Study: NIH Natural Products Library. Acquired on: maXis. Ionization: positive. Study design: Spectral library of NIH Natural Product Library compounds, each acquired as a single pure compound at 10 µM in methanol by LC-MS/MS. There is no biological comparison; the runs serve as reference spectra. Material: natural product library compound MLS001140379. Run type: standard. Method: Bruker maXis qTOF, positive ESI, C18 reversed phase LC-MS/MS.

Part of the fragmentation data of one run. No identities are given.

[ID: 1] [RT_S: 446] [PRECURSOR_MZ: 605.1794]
#m/z,INTENSITY [%]
179.066,9.47
201.124,8.63
228.144,9.69
253.172,9.05
256.123,9.05
334.879,10.53
371.159,12.84
403.127,9.89
521.394,11.37
527.278,9.27
537.393,100.00
538.391,16.21
539.399,13.27
543.386,10.11
603.320,17.05
603.407,17.26
603.442,9.27
603.485,13.48
//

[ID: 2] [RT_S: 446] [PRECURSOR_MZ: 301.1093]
#m/z,INTENSITY [%]
136.108,43.41
163.086,40.58
212.235,100.00
256.103,40.58
299.157,45.29
//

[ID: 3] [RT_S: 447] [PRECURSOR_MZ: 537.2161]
#m/z,INTENSITY [%]
128.913,27.67
191.776,26.40
209.824,26.40
274.324,32.70
282.174,32.70
313.779,28.92
328.127,32.06
349.202,29.56
369.064,100.00
370.068,60.35
382.945,29.56
437.668,30.17
450.284,30.81
491.067,26.40
500.598,31.45
517.419,34.58
530.391,29.56
535.131,34.58
//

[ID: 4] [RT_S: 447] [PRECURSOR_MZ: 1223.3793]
#m/z,INTENSITY [%]
240.865,3.56
241.870,3.03
242.864,5.54
408.992,26.64
409.995,7.84
410.986,6.23
538.186,4.04
577.113,100.00
578.115,26.73
579.109,45.97
580.110,23.94
581.111,5.62
709.109,32.40
710.117,14.88
711.104,10.75
712.107,5.38
//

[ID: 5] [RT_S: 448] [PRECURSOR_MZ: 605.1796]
#m/z,INTENSITY [%]
139.069,13.83
234.875,13.83
259.075,14.12
278.065,12.39
325.095,24.50
358.045,13.55
369.065,14.12
389.056,13.83
432.906,12.96
433.109,15.27
495.132,15.56
507.092,12.96
533.420,12.96
537.188,100.00
538.184,35.16
539.198,21.90
603.164,12.96
603.210,15.84
//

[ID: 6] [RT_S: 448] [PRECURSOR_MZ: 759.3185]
#m/z,INTENSITY [%]
107.918,40.42
110.033,57.44
135.064,44.68
222.882,40.42
226.869,54.24
226.994,43.60
252.972,51.08
357.006,41.48
470.405,50.00
498.974,42.56
537.184,100.00
538.217,43.60
582.230,46.80
641.077,67.04
648.204,71.28
673.278,47.88
757.107,47.88
757.209,44.68
//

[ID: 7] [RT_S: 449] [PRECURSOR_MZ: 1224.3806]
#m/z,INTENSITY [%]
240.867,11.51
242.868,6.56
408.991,22.38
409.994,3.48
410.984,11.33
577.113,100.00
578.116,32.89
579.112,62.50
580.114,15.75
581.115,4.09
709.109,25.81
710.117,13.22
711.107,10.72
712.111,5.69
//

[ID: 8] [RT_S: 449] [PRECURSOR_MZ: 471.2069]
#m/z,INTENSITY [%]
135.062,53.34
164.994,60.00
172.051,100.00
173.048,61.34
225.878,33.34
230.027,54.66
241.048,52.00
249.961,45.34
259.986,65.31
306.030,48.00
307.302,52.00
314.830,38.66
334.029,34.66
362.058,54.66
363.047,86.69
365.151,29.33
371.011,56.00
468.241,41.34
//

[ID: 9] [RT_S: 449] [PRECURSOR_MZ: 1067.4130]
#m/z,INTENSITY [%]
309.147,11.95
333.989,11.69
438.081,12.47
455.047,12.73
485.154,11.95
494.296,14.03
504.166,14.81
537.188,19.23
538.185,15.32
549.160,11.69
551.026,12.47
551.198,22.08
553.155,100.00
553.273,13.77
554.165,47.80
555.152,24.16
556.174,13.50
557.193,12.47
//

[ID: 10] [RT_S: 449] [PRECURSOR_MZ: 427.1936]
#m/z,INTENSITY [%]
106.033,100.00
128.042,31.26
131.029,64.60
161.044,83.36
167.970,87.52
187.044,100.00
243.125,93.76
250.245,54.20
305.860,79.20
311.190,66.68
349.891,68.76
387.656,56.28
406.907,37.52
421.305,56.28
425.117,47.92
425.367,43.76
//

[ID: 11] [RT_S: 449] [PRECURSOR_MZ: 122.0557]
#m/z,INTENSITY [%]
106.023,100.00
107.032,69.29
108.038,47.36
120.038,48.24
//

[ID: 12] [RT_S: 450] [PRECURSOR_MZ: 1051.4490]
#m/z,INTENSITY [%]
537.395,100.00
538.397,41.36
539.396,11.74
//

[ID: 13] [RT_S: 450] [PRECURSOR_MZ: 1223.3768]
#m/z,INTENSITY [%]
240.954,12.95
242.956,12.16
409.146,22.16
410.141,6.70
411.147,7.14
537.393,4.22
577.332,100.00
578.335,43.80
579.330,68.02
580.330,15.15
581.333,6.98
709.379,31.37
710.379,11.12
711.375,11.76
713.382,4.10
//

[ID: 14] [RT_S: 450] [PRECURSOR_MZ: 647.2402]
#m/z,INTENSITY [%]
119.085,14.89
122.017,19.65
147.114,94.93
148.116,50.28
161.138,15.18
235.049,41.36
291.112,100.00
292.123,19.94
331.157,16.67
347.172,73.82
385.214,17.27
403.240,27.68
441.288,53.85
480.287,30.65
537.383,21.73
578.303,16.08
591.391,18.16
645.465,18.75
//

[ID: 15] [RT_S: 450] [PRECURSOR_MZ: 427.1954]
#m/z,INTENSITY [%]
211.851,100.00
258.015,84.94
263.756,37.75
281.991,28.32
296.165,66.04
309.278,92.47
311.301,67.96
312.292,79.28
314.102,62.30
318.161,96.26
318.296,52.85
358.135,66.04
361.897,66.04
365.423,52.85
384.244,67.96
400.207,58.51
408.025,9.44
410.131,73.62
//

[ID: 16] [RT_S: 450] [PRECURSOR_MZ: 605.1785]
#m/z,INTENSITY [%]
104.036,15.11
119.083,13.37
162.934,15.99
181.031,17.74
204.956,11.63
224.151,11.63
260.126,12.21
325.219,11.33
347.248,12.21
372.073,13.37
384.166,13.37
497.351,12.79
519.869,11.92
537.390,100.00
538.392,33.42
539.406,25.00
603.352,11.63
603.414,25.29
//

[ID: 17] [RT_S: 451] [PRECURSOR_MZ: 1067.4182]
#m/z,INTENSITY [%]
143.013,10.77
167.093,13.26
314.173,11.88
333.952,11.05
435.003,14.64
483.113,16.03
487.247,11.33
537.399,21.00
538.392,16.58
549.476,11.60
552.419,13.54
553.366,100.00
553.426,21.26
553.471,12.71
554.368,31.49
555.363,27.34
556.367,11.05
685.461,11.88
//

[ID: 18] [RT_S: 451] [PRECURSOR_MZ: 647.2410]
#m/z,INTENSITY [%]
130.158,14.89
137.009,15.73
147.116,91.32
148.121,28.67
189.167,17.70
235.051,49.17
236.058,16.01
269.251,15.46
291.115,100.00
329.169,17.42
347.177,92.72
385.159,16.01
385.228,25.28
403.236,18.26
441.288,86.52
442.301,22.48
537.396,21.63
592.388,16.58
//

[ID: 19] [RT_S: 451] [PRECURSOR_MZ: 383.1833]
#m/z,INTENSITY [%]
107.089,90.56
137.022,71.69
202.001,22.64
269.199,49.05
283.096,62.25
308.073,50.93
312.103,58.48
324.319,52.81
331.951,100.00
362.424,24.52
//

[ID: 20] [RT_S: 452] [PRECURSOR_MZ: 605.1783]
#m/z,INTENSITY [%]
117.941,8.58
126.826,7.99
170.050,7.60
223.151,8.38
315.138,8.18
536.727,9.55
537.393,100.00
537.844,7.21
538.395,35.67
538.440,10.14
539.402,10.33
539.474,7.80
540.400,8.38
543.385,8.18
547.110,8.18
603.401,13.26
603.436,9.55
603.467,13.84
//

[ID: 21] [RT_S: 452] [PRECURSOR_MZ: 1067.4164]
#m/z,INTENSITY [%]
172.117,8.76
287.004,9.61
299.098,14.32
313.179,11.54
359.109,12.61
436.774,9.40
528.144,9.40
537.384,32.47
538.382,10.04
538.418,11.54
550.416,11.11
551.892,8.97
552.411,18.37
553.369,100.00
554.377,35.47
555.365,26.93
555.423,10.89
683.521,10.47
//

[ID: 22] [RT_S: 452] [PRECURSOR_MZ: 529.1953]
#m/z,INTENSITY [%]
98.102,50.00
105.003,41.94
115.024,33.87
123.009,30.65
133.030,50.00
140.082,33.87
143.014,100.00
144.022,62.90
144.974,37.90
179.098,41.13
190.075,40.32
235.172,33.87
283.250,33.06
374.038,31.45
475.398,33.06
490.258,33.87
527.289,36.29
529.196,29.84
//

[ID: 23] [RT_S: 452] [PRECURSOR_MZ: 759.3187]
#m/z,INTENSITY [%]
158.935,38.31
233.001,50.00
247.132,40.42
297.249,45.73
405.187,58.53
423.184,38.31
435.241,57.45
535.326,67.01
537.389,100.00
551.074,51.08
648.458,62.74
657.318,40.42
714.395,41.50
721.002,40.42
746.752,51.08
749.512,67.01
756.371,41.50
757.424,100.00
//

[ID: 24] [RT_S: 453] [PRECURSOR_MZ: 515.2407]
#m/z,INTENSITY [%]
104.980,3.03
105.001,36.11
106.000,3.09
115.021,47.51
116.023,5.84
119.016,8.98
120.019,4.41
133.031,21.41
134.033,4.92
135.027,4.24
142.983,3.26
143.017,100.00
144.019,10.13
145.020,8.81
146.021,4.52
161.028,9.73
//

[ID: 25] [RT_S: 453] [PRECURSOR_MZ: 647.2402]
#m/z,INTENSITY [%]
121.014,24.41
129.073,16.47
147.118,87.94
189.162,23.82
235.051,97.35
247.242,19.71
273.107,17.94
291.114,100.00
292.120,28.53
329.174,24.71
347.174,97.06
348.182,42.65
385.230,33.24
392.301,23.82
441.285,99.41
442.298,38.82
537.391,17.35
591.395,49.71
//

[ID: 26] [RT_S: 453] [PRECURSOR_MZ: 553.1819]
#m/z,INTENSITY [%]
152.810,31.81
155.065,39.99
281.047,32.74
285.022,38.18
285.166,32.74
285.852,39.99
298.297,46.36
298.345,41.82
301.209,18.18
354.777,27.27
379.203,33.64
379.230,30.00
421.234,32.74
507.318,30.00
550.629,100.00
551.348,53.61
551.416,23.63
551.639,51.81
//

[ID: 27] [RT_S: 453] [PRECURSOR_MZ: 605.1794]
#m/z,INTENSITY [%]
119.083,19.87
203.182,12.23
225.112,12.54
252.306,15.30
265.966,11.93
346.156,13.45
369.197,14.67
449.300,14.37
521.401,12.23
537.394,100.00
538.395,39.45
540.406,14.99
542.604,12.84
569.851,15.30
580.452,12.23
602.343,21.11
603.437,29.98
603.487,12.54
//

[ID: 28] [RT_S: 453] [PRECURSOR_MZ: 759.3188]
#m/z,INTENSITY [%]
107.962,55.29
259.133,41.19
311.063,44.71
383.314,42.37
421.218,45.89
423.206,48.25
535.316,45.89
537.203,44.71
537.386,84.74
538.397,67.06
647.443,100.00
647.463,60.02
648.428,48.25
648.490,49.43
649.462,48.25
695.358,42.37
743.005,54.11
757.597,64.70
//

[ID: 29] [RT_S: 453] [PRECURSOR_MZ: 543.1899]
#m/z,INTENSITY [%]
114.975,42.85
134.939,40.94
162.942,46.66
180.951,44.75
188.985,49.51
195.072,41.89
218.976,62.84
234.952,40.94
239.967,42.85
246.014,44.75
252.971,42.85
254.960,49.51
261.052,44.75
270.249,45.70
486.367,43.80
540.395,100.00
540.478,54.30
540.580,47.61
//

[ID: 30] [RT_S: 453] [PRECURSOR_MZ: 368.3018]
#m/z,INTENSITY [%]
125.133,61.40
133.024,80.69
157.174,57.88
177.053,71.90
186.862,19.30
201.091,100.00
203.140,40.34
224.283,45.61
230.746,49.10
352.386,8.77
353.182,63.15
366.105,59.63
//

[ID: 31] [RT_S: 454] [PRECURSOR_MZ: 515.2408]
#m/z,INTENSITY [%]
105.001,24.21
106.005,3.04
106.997,3.18
115.021,43.68
116.024,3.18
119.016,4.79
133.032,16.53
143.016,100.00
144.018,11.21
145.010,9.63
161.026,9.25
//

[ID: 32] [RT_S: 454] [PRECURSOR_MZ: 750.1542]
#m/z,INTENSITY [%]
299.024,3.03
315.041,3.68
331.145,4.37
505.190,3.91
631.419,6.48
653.314,5.14
654.317,3.18
656.309,3.26
693.346,24.08
694.350,7.02
695.349,5.98
696.335,3.26
709.378,100.00
710.379,40.06
711.380,50.15
712.383,22.08
713.394,3.87
//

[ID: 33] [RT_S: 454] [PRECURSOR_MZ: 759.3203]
#m/z,INTENSITY [%]
107.844,48.67
163.140,51.29
175.172,72.37
216.934,47.37
235.056,64.46
240.908,57.88
279.157,52.63
312.894,52.63
363.242,48.67
403.132,67.08
423.194,100.00
536.330,52.63
537.402,76.29
538.382,53.96
644.667,50.00
647.452,93.42
699.330,51.29
757.507,60.50
//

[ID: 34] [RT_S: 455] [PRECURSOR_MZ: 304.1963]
#m/z,INTENSITY [%]
116.925,26.78
182.940,28.34
212.231,100.00
213.113,5.51
213.235,29.13
216.172,29.93
244.112,26.78
250.157,33.86
253.030,22.05
256.269,44.09
272.116,26.78
276.159,23.62
277.826,28.34
291.345,11.02
//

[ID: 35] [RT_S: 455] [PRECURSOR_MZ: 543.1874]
#m/z,INTENSITY [%]
102.914,34.79
151.115,29.81
152.075,31.67
152.997,34.79
156.085,30.44
162.938,57.76
164.955,39.75
182.053,28.56
220.002,44.09
236.957,35.40
237.000,29.81
240.154,39.14
240.938,31.05
261.052,29.81
499.373,29.81
509.149,34.79
540.393,100.00
541.398,54.05
//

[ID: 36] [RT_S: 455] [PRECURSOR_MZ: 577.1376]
#m/z,INTENSITY [%]
126.049,33.52
143.013,35.89
152.958,24.71
160.969,22.94
168.940,45.29
182.935,29.42
186.886,24.71
186.945,36.47
198.946,27.05
240.956,100.00
241.953,25.29
242.958,55.27
267.106,30.00
314.336,26.46
360.324,28.25
409.134,34.11
411.147,41.19
411.248,27.05
//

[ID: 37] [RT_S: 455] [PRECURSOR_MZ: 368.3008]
#m/z,INTENSITY [%]
239.181,70.34
285.293,70.34
310.207,59.27
310.298,51.84
324.254,64.80
324.323,57.40
325.312,100.00
347.196,50.00
//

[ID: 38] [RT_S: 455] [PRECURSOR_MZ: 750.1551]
#m/z,INTENSITY [%]
315.056,3.35
387.205,3.81
441.291,3.17
521.208,3.02
631.428,3.14
653.322,5.58
654.310,4.97
693.346,18.71
694.349,9.45
695.348,8.14
696.352,9.48
709.378,100.00
710.382,45.65
711.376,63.53
712.381,22.22
713.400,3.23
//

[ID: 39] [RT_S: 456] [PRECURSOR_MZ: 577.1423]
#m/z,INTENSITY [%]
125.088,31.62
143.015,30.15
196.960,25.73
222.950,25.73
238.913,39.70
240.960,100.00
242.960,26.46
244.937,40.43
254.285,32.35
298.736,32.35
405.228,31.62
409.145,73.54
411.122,27.93
411.157,52.20
465.245,25.73
468.247,33.08
492.587,31.62
574.395,29.42
//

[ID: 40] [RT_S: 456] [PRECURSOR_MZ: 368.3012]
#m/z,INTENSITY [%]
100.117,77.09
135.118,72.88
150.025,54.13
200.995,50.00
272.198,100.00
281.049,89.57
284.295,89.57
305.344,10.41
312.324,93.73
324.334,91.63
360.017,39.57
//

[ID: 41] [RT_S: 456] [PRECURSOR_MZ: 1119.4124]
#m/z,INTENSITY [%]
122.962,4.71
172.116,5.80
226.962,5.36
286.036,5.80
333.937,5.47
365.776,5.14
369.195,4.81
401.188,5.03
445.207,4.71
471.104,24.84
472.104,5.47
473.105,11.27
474.094,7.22
488.069,5.36
537.395,100.00
538.394,26.59
539.398,13.67
723.321,4.92
//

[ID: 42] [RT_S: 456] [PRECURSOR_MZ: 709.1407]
#m/z,INTENSITY [%]
139.075,31.15
213.043,37.67
221.978,31.88
227.171,31.15
237.097,31.88
244.140,32.62
247.094,30.44
284.117,34.79
304.123,42.75
434.235,33.33
537.380,42.04
539.399,31.15
646.644,28.98
659.379,31.88
695.345,34.79
705.513,53.61
706.498,100.00
707.505,44.92
//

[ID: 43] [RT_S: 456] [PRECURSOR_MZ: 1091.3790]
#m/z,INTENSITY [%]
183.056,10.12
222.955,11.54
240.958,22.27
241.956,13.35
242.958,15.99
243.966,11.94
255.967,9.52
267.051,8.91
383.188,9.52
409.150,26.32
410.148,19.03
411.144,17.81
575.363,9.11
577.332,100.00
578.338,33.40
579.331,74.27
580.339,26.12
581.333,16.60
//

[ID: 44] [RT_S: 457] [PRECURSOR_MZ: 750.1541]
#m/z,INTENSITY [%]
269.103,3.46
331.133,3.41
387.203,3.38
401.190,4.25
487.186,4.01
537.397,3.46
653.313,3.56
654.321,3.38
655.311,3.38
693.343,19.82
694.348,10.03
695.347,11.42
696.346,3.98
709.378,100.00
710.380,31.13
711.379,45.95
712.382,19.74
713.380,5.66
//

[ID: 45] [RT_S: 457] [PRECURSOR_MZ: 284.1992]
#m/z,INTENSITY [%]
102.086,86.35
114.084,84.09
116.111,77.26
145.136,97.74
150.091,79.52
158.148,90.87
166.163,81.78
186.185,100.00
214.216,70.43
255.858,79.52
267.152,90.87
269.120,63.61
//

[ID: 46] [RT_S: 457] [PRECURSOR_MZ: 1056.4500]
#m/z,INTENSITY [%]
537.393,100.00
538.396,91.21
539.395,38.89
540.394,9.74
//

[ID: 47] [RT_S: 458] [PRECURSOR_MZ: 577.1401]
#m/z,INTENSITY [%]
122.094,19.63
135.913,25.12
143.020,20.09
168.938,31.52
170.060,21.46
172.116,20.54
186.945,16.44
188.946,21.01
196.946,22.38
231.223,20.09
240.958,100.00
262.326,19.18
270.260,24.66
303.141,21.46
409.148,49.32
517.339,20.09
574.084,18.73
575.400,34.69
//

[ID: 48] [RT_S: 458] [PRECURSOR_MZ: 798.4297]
#m/z,INTENSITY [%]
115.022,30.71
143.015,100.00
161.025,23.10
284.294,83.06
285.298,28.96
329.091,16.66
329.210,26.90
331.204,22.22
339.382,16.37
375.182,25.73
511.128,18.42
537.389,26.61
543.861,23.68
544.371,29.83
677.355,16.37
749.356,26.32
751.354,17.25
795.543,31.01
//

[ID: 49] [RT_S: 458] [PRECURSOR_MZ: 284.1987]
#m/z,INTENSITY [%]
102.086,100.00
105.035,42.86
116.109,50.67
124.110,49.36
172.169,54.56
180.079,46.75
202.867,51.94
209.097,57.14
222.854,49.36
228.222,53.25
249.930,23.37
252.157,68.85
256.113,44.17
268.073,38.97
270.097,50.67
//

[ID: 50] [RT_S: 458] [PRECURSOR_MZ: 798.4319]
#m/z,INTENSITY [%]
115.021,25.17
133.090,18.38
143.016,100.00
161.024,45.48
273.033,17.42
284.294,73.54
285.294,22.25
329.214,25.17
331.119,22.90
352.172,19.03
421.155,20.97
437.122,18.38
509.154,33.54
533.369,19.36
537.389,20.64
543.372,28.08
543.872,23.55
796.559,17.10
//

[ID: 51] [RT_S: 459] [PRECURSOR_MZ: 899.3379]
#m/z,INTENSITY [%]
95.083,6.57
229.176,4.57
247.019,4.57
291.178,6.68
323.058,5.23
351.119,5.12
383.215,5.57
385.231,7.57
387.293,4.68
400.227,5.79
412.290,4.34
536.269,4.57
537.393,100.00
538.398,43.53
538.913,4.79
539.394,14.03
714.580,4.90
714.622,4.90
//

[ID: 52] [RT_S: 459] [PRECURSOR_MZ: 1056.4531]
#m/z,INTENSITY [%]
537.393,100.00
538.397,89.79
539.395,41.09
540.394,10.13
//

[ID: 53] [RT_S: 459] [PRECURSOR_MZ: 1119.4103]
#m/z,INTENSITY [%]
116.052,4.71
172.114,9.53
173.113,4.82
174.109,5.91
243.944,5.26
315.844,5.69
355.132,5.69
436.486,4.82
455.453,5.69
471.104,21.91
472.105,5.26
473.101,11.06
475.093,13.37
496.841,5.15
537.393,100.00
538.397,37.23
539.390,14.67
542.959,4.93
//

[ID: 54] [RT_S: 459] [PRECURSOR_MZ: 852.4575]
#m/z,INTENSITY [%]
143.016,100.00
145.002,32.96
161.026,30.64
195.188,15.32
225.889,14.94
234.808,20.31
329.211,66.26
337.134,16.09
338.340,24.90
339.337,14.94
343.224,16.48
516.421,15.71
537.392,27.98
539.390,18.40
621.397,19.54
629.281,15.71
694.526,15.32
743.526,19.15
//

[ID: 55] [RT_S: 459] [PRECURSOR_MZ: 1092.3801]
#m/z,INTENSITY [%]
175.958,5.24
240.959,16.61
241.974,5.84
242.955,7.65
299.138,5.04
409.148,25.07
410.148,11.88
411.145,27.39
412.125,6.34
538.414,5.54
561.743,6.54
577.332,100.00
578.330,23.27
578.437,5.74
579.330,31.71
580.333,12.18
581.355,5.74
582.326,6.45
//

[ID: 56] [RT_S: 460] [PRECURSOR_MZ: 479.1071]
#m/z,INTENSITY [%]
153.024,100.00
166.092,71.72
169.099,83.02
178.114,88.70
178.188,71.72
218.173,58.51
255.321,52.84
275.053,86.79
283.259,52.84
283.990,64.14
285.071,92.47
308.376,49.07
405.934,69.81
450.519,49.07
458.842,52.84
459.409,71.72
462.066,73.58
467.472,96.23
//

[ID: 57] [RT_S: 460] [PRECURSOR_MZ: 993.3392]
#m/z,INTENSITY [%]
175.149,3.32
251.052,4.14
308.159,3.32
351.220,3.25
362.348,3.25
363.168,4.80
437.531,3.62
454.474,3.32
479.140,4.06
479.267,61.13
479.333,4.43
480.265,17.94
481.265,4.50
530.520,3.62
537.160,4.14
537.393,100.00
538.396,28.96
539.403,17.72
//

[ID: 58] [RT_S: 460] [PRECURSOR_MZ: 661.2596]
#m/z,INTENSITY [%]
100.117,100.00
147.117,94.19
164.952,90.35
183.019,69.19
204.967,69.19
249.110,73.08
328.126,76.92
358.155,84.60
387.255,88.43
406.347,76.92
420.294,71.16
435.660,86.51
439.197,98.03
552.336,67.27
562.991,88.43
572.523,69.19
575.374,67.27
580.335,78.84
//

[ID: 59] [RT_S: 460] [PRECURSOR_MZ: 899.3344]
#m/z,INTENSITY [%]
143.016,11.68
225.213,13.32
226.185,12.50
227.201,11.41
317.743,11.96
346.166,12.23
368.393,11.96
383.221,11.68
385.169,12.77
456.428,13.05
489.218,12.23
536.123,12.50
537.390,100.00
538.395,58.98
539.400,33.69
703.415,11.14
842.569,11.41
897.544,11.14
//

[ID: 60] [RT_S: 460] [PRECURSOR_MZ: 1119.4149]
#m/z,INTENSITY [%]
128.145,8.51
173.114,4.49
395.156,4.68
452.977,4.68
471.047,4.30
471.108,23.29
472.112,13.66
473.102,20.40
474.107,6.36
500.927,4.40
520.891,4.40
521.418,5.24
537.393,100.00
538.396,38.45
539.392,12.92
605.418,6.08
607.305,5.80
1116.769,4.40
//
